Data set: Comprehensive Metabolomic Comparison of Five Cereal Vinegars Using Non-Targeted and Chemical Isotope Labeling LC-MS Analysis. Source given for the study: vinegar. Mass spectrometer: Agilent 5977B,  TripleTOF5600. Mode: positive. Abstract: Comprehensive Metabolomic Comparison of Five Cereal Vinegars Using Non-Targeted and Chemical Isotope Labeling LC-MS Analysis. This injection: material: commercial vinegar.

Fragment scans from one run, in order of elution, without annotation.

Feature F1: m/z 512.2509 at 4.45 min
strong (>30%): 512.252 369.155 209.100 187.068 144.101
medium (5-30%): 494.202 494.161 428.188 422.145 352.135 272.167 255.134 241.105 241.091 240.100 223.093 213.114 213.097 154.086 145.113 129.074 84.047

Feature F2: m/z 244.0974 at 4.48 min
strong (>30%): 81.035
medium (5-30%): 244.098 53.043

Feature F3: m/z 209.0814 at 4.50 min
strong (>30%): 156.037 131.053 72.085 56.967
medium (5-30%): 174.050 149.015 126.016 122.100 103.055 86.997 78.040 77.042 60.986 59.054 55.056
weak (<5%): 95.010

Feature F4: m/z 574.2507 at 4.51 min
strong (>30%): 574.258 366.166 203.101 188.068 170.060
medium (5-30%): 556.249 528.148 459.212 366.143 352.109 296.110 294.105 281.032 261.080 244.106 233.128 209.092 198.128 197.131 142.070 136.076 70.067

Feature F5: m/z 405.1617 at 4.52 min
strong (>30%): 273.125 255.113 195.090
medium (5-30%): 212.091 209.111 207.091 194.077 173.022 170.061 169.071 167.063 164.037 161.092 160.059 147.062 144.105 142.048 98.984 91.060 85.030 69.037 55.062

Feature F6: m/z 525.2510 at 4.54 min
strong (>30%): 336.153
medium (5-30%): 433.121
weak (<5%): 507.255 507.147 389.125 318.167 286.158 271.114 265.099 253.123 247.098 237.133 226.104 219.110

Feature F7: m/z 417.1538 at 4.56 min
strong (>30%): 417.159 345.134 318.086 228.055 200.057 156.033
medium (5-30%): 399.232 301.144 273.114 229.155 213.154 205.121 185.164 184.066 182.053 174.046 138.020 130.091 126.023 86.100 72.082 70.067

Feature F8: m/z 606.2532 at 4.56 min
strong (>30%): 417.155
medium (5-30%): 345.134 318.081 228.055 200.058 156.033
weak (<5%): 403.159 299.134 273.114 246.065

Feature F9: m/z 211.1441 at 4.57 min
strong (>30%): 211.141 193.134 151.122 149.108 111.091
medium (5-30%): 165.140 163.119 150.115 147.095 136.100 135.094 134.098 123.096 122.087 121.077 110.085 109.075 97.077 95.048 86.958 81.065 70.066

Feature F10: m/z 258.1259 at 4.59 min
strong (>30%): 243.098 215.104 214.103 212.102 173.073 172.070 118.067 110.072
medium (5-30%): 240.105 196.089 191.053 186.095 184.077 182.098 170.088 169.081 159.065 158.101 116.058 91.053 81.036 70.068

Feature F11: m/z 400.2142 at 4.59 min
strong (>30%): 382.206 382.173 286.175 239.175 229.150 70.069
medium (5-30%): 385.154 336.185 326.173 288.101 267.177 266.070 184.116 181.013 159.072 155.079 144.105 139.125 138.094 127.081 84.084 71.068

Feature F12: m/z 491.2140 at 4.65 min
strong (>30%): 279.135
medium (5-30%): 491.208 310.140 245.115 213.119 185.106 166.120 120.078 70.068
weak (<5%): 473.168 473.128 292.120 289.151 279.160 266.112 264.167 264.140 239.078 182.080 165.060 140.072 121.068
